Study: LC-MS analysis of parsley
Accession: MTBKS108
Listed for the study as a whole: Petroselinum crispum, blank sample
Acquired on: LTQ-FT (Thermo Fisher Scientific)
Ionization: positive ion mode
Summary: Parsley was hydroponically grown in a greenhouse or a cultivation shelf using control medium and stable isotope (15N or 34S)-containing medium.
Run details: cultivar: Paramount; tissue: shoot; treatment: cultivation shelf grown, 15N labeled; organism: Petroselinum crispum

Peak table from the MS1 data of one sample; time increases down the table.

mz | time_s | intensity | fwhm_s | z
483.1354 | 2356 | 2.7e4 | 16 | -
536.1798 | 2356 | 2.6e4 | 23 | -
340.1596 | 2359 | 6.2e4 | 26 | -
323.1339 | 2359 | 4.5e4 | 24 | -
352.1602 | 2359 | 2.3e4 | 14 | -
679.2223 | 2362 | 1.7e5 | 26 | 1
453.2332 | 2362 | 4.4e4 | 14 | -
249.0603 | 2362 | 3.4e4 | 30 | -
522.2220 | 2362 | 3.2e4 | 25 | -
714.2599 | 2362 | 2.8e4 | 14 | -
416.2489 | 2366 | 5.0e4 | 16 | -
444.2798 | 2366 | 4.5e4 | 13 | -
549.2918 | 2366 | 3.4e4 | 14 | -
681.1777 | 2366 | 3.1e4 | 25 | -
511.2375 | 2370 | 1.2e5 | 17 | 1
503.1593 | 2370 | 7.3e4 | 49 | 1
485.1284 | 2370 | 5.5e4 | 27 | -
717.2772 | 2370 | 5.0e4 | 23 | -
357.1183 | 2370 | 3.5e4 | 23 | -
699.2618 | 2370 | 3.1e4 | 23 | -
427.1736 | 2370 | 2.9e4 | 15 | -
406.2436 | 2373 | 8.7e4 | 17 | -
227.1640 | 2373 | 6.1e4 | 17 | -
886.4283 | 2373 | 5.4e4 | 11 | -
434.2754 | 2373 | 5.1e4 | 13 | -
886.2276 | 2373 | 4.9e4 | 11 | -
651.2487 | 2373 | 4.5e4 | 30 | -
431.1540 | 2373 | 4.3e4 | 21 | -
1120.6043 | 2373 | 2.8e4 | 35 | -
249.2058 | 2373 | 2.0e4 | 209 | -
631.2592 | 2377 | 1.2e5 | 22 | 1
427.0864 | 2377 | 6.3e4 | 27 | -
478.2311 | 2377 | 3.1e4 | 15 | -
613.2509 | 2377 | 2.8e4 | 15 | -
329.1587 | 2377 | 2.2e4 | 19 | -
404.2273 | 2377 | 2.1e4 | 11 | -
491.1899 | 2379 | 1.9e5 | 18 | 1
447.2220 | 2379 | 1.1e5 | 15 | -
295.1020 | 2379 | 6.4e4 | 15 | -
588.2500 | 2379 | 5.1e4 | 36 | -
510.2918 | 2379 | 4.8e4 | 13 | -
967.4183 | 2379 | 3.7e4 | 67 | -
597.2760 | 2379 | 3.6e4 | 11 | -
467.2089 | 2379 | 2.5e4 | 13 | -
333.1911 | 2379 | 2.5e4 | 15 | -
517.2279 | 2379 | 2.5e4 | 21 | -
315.1795 | 2379 | 2.3e4 | 31 | -
400.2180 | 2382 | 1.0e5 | 17 | -
463.1913 | 2382 | 4.9e4 | 11 | -
458.2927 | 2382 | 4.4e4 | 26 | -
497.1795 | 2382 | 3.2e4 | 15 | -
390.1385 | 2382 | 3.0e4 | 28 | -
563.8355 | 2382 | 2.5e4 | 51 | -
383.1917 | 2382 | 2.5e4 | 13 | -
435.2195 | 2382 | 2.2e4 | 35 | -
449.2802 | 2385 | 1.0e5 | 15 | -
387.0921 | 2385 | 4.4e4 | 26 | -
458.2964 | 2385 | 3.6e4 | 35 | -
309.1906 | 2388 | 1.4e5 | 37 | 1
452.1907 | 2388 | 6.9e4 | 13 | -
430.2641 | 2388 | 4.9e4 | 35 | -
404.1187 | 2388 | 4.6e4 | 23 | -
289.1406 | 2388 | 4.4e4 | 19 | -
399.2033 | 2388 | 4.2e4 | 20 | -
326.2171 | 2388 | 3.4e4 | 26 | -
381.1749 | 2388 | 3.1e4 | 31 | -
398.2008 | 2388 | 2.7e4 | 20 | -
251.1849 | 2388 | 2.2e4 | 29 | -
562.1767 | 2391 | 1.3e5 | 28 | -
367.1960 | 2391 | 8.3e4 | 20 | -
384.2225 | 2391 | 8.0e4 | 20 | -
621.1805 | 2391 | 7.8e4 | 17 | -
395.0970 | 2391 | 4.0e4 | 24 | -
563.1725 | 2391 | 3.1e4 | 17 | -
1125.8678 | 2391 | 2.5e4 | 53 | -
801.2177 | 2391 | 2.5e4 | 23 | -
490.1031 | 2391 | 2.0e4 | 16 | -
521.1847 | 2395 | 6.8e4 | 24 | -
433.1688 | 2395 | 4.0e4 | 24 | -
323.2059 | 2395 | 2.7e4 | 65 | -
522.2204 | 2401 | 1.5e5 | 18 | -
503.1896 | 2405 | 4.0e4 | 20 | -
537.2021 | 2405 | 2.6e4 | 29 | -
557.2442 | 2405 | 2.6e4 | 24 | -
482.2591 | 2410 | 1.5e5 | 24 | -
441.2328 | 2410 | 1.0e5 | 24 | -
380.1908 | 2410 | 7.7e4 | 23 | 1
861.4318 | 2410 | 7.4e4 | 19 | -
535.1074 | 2410 | 5.2e4 | 19 | -
434.2001 | 2410 | 3.3e4 | 19 | -
351.1337 | 2410 | 2.6e4 | 27 | -
677.0227 | 2410 | 2.2e4 | 69 | -
345.1535 | 2415 | 9.5e4 | 23 | -
447.1140 | 2415 | 6.7e4 | 33 | -
510.2906 | 2415 | 2.1e4 | 39 | -
432.1858 | 2419 | 6.4e4 | 23 | -
549.1338 | 2419 | 2.4e4 | 23 | -
357.1186 | 2424 | 4.7e4 | 22 | -
633.2752 | 2424 | 4.4e4 | 29 | -
641.3469 | 2424 | 3.9e4 | 18 | -
843.1003 | 2424 | 3.5e4 | 37 | -
389.1810 | 2424 | 2.2e4 | 18 | -
450.1972 | 2428 | 1.7e5 | 22 | -
1124.1092 | 2428 | 3.4e4 | 30 | -
387.1292 | 2428 | 2.2e4 | 23 | -
465.2326 | 2432 | 1.7e5 | 16 | -
395.0965 | 2432 | 1.5e5 | 34 | -
361.0896 | 2432 | 9.4e4 | 29 | -
368.1912 | 2432 | 7.4e4 | 29 | -
451.1777 | 2432 | 7.1e4 | 24 | -
511.2378 | 2432 | 6.2e4 | 34 | -
453.2315 | 2432 | 6.1e4 | 21 | -
345.1159 | 2432 | 4.6e4 | 29 | -
451.0640 | 2432 | 4.5e4 | 34 | -
513.2543 | 2432 | 3.2e4 | 16 | -
789.1515 | 2432 | 2.8e4 | 12 | -
612.6434 | 2432 | 2.7e4 | 88 | -
290.0872 | 2432 | 2.7e4 | 20 | -
1127.6436 | 2432 | 2.6e4 | 78 | -
697.1571 | 2432 | 2.6e4 | 31 | -
801.2237 | 2432 | 2.3e4 | 34 | -
341.0994 | 2436 | 1.5e5 | 34 | 1
497.1135 | 2436 | 9.4e4 | 29 | -
683.2157 | 2436 | 8.7e4 | 20 | -
669.2938 | 2436 | 8.7e4 | 29 | -
249.0603 | 2436 | 8.4e4 | 29 | -
553.1763 | 2436 | 8.3e4 | 20 | -
231.0498 | 2436 | 7.4e4 | 29 | -
698.1708 | 2436 | 5.3e4 | 20 | -
479.1020 | 2436 | 4.9e4 | 20 | -
667.2430 | 2436 | 4.7e4 | 20 | -
517.7179 | 2436 | 4.4e4 | 88 | -
565.1199 | 2436 | 4.1e4 | 16 | -
964.8261 | 2436 | 4.1e4 | 101 | -
393.0974 | 2436 | 4.1e4 | 20 | -
418.0788 | 2436 | 3.9e4 | 29 | -
417.0706 | 2436 | 3.3e4 | 24 | -
750.1995 | 2436 | 3.2e4 | 61 | -
748.6397 | 2436 | 2.8e4 | 61 | -
1125.8766 | 2436 | 2.6e4 | 43 | -
456.2448 | 2440 | 1.7e5 | 16 | -
484.2744 | 2440 | 7.1e4 | 16 | -
439.2179 | 2440 | 4.1e4 | 43 | -
461.2004 | 2440 | 2.8e4 | 30 | -
607.2029 | 2444 | 1.4e5 | 31 | 1
393.1747 | 2444 | 1.1e5 | 26 | -
521.2569 | 2444 | 4.3e4 | 34 | -
715.3774 | 2444 | 2.1e4 | 137 | -
436.2173 | 2448 | 4.4e4 | 18 | -
727.2120 | 2448 | 3.7e4 | 55 | -
517.2273 | 2454 | 1.5e5 | 26 | -
455.1320 | 2454 | 4.0e4 | 23 | -
323.2063 | 2458 | 2.0e5 | 36 | 1
465.2325 | 2458 | 1.8e5 | 23 | 1
609.2742 | 2458 | 1.2e5 | 18 | -
472.2751 | 2458 | 1.1e5 | 40 | 1
479.2058 | 2458 | 6.5e4 | 18 | -
295.1022 | 2458 | 4.8e4 | 51 | -
473.2015 | 2458 | 4.3e4 | 28 | -
445.2065 | 2458 | 4.3e4 | 74 | -
537.1992 | 2458 | 3.5e4 | 23 | -
967.4256 | 2458 | 3.4e4 | 48 | -
854.2029 | 2458 | 3.4e4 | 39 | -
854.0317 | 2458 | 3.3e4 | 35 | -
385.1853 | 2462 | 1.3e5 | 23 | -
480.2433 | 2462 | 1.2e5 | 23 | -
513.1588 | 2462 | 4.9e4 | 23 | -
530.1863 | 2462 | 3.2e4 | 18 | -
789.2766 | 2462 | 3.0e4 | 23 | -
508.1620 | 2462 | 2.6e4 | 32 | -
481.1327 | 2462 | 2.4e4 | 41 | -
458.2233 | 2467 | 1.9e5 | 18 | -
425.1444 | 2467 | 9.5e4 | 31 | -
489.2098 | 2467 | 7.1e4 | 18 | -
321.0814 | 2467 | 4.7e4 | 18 | -
853.5324 | 2467 | 4.5e4 | 18 | 3
340.1071 | 2467 | 3.4e4 | 27 | -
508.2719 | 2467 | 2.6e4 | 55 | -
415.1230 | 2471 | 1.0e5 | 31 | -
347.1695 | 2471 | 6.3e4 | 22 | -
441.1030 | 2471 | 4.9e4 | 31 | -
567.2998 | 2471 | 3.3e4 | 19 | -
373.1124 | 2476 | 1.8e5 | 27 | 1
363.1798 | 2476 | 1.3e5 | 18 | -
542.2597 | 2476 | 8.4e4 | 17 | -
345.1692 | 2476 | 6.9e4 | 22 | -
525.2334 | 2476 | 6.6e4 | 22 | -
432.1499 | 2476 | 6.2e4 | 31 | -
327.1586 | 2476 | 6.2e4 | 13 | -
350.2169 | 2476 | 3.8e4 | 40 | -
633.2763 | 2476 | 3.2e4 | 22 | -
659.2267 | 2476 | 2.3e4 | 26 | -
315.1815 | 2476 | 2.1e4 | 22 | -
412.2173 | 2480 | 8.8e4 | 17 | -
521.1313 | 2480 | 2.9e4 | 17 | -
453.0793 | 2480 | 2.3e4 | 22 | -
611.1606 | 2484 | 1.7e5 | 16 | 1
570.2757 | 2484 | 6.6e4 | 16 | -
387.2013 | 2484 | 4.6e4 | 21 | -
511.1708 | 2489 | 8.5e4 | 26 | 1
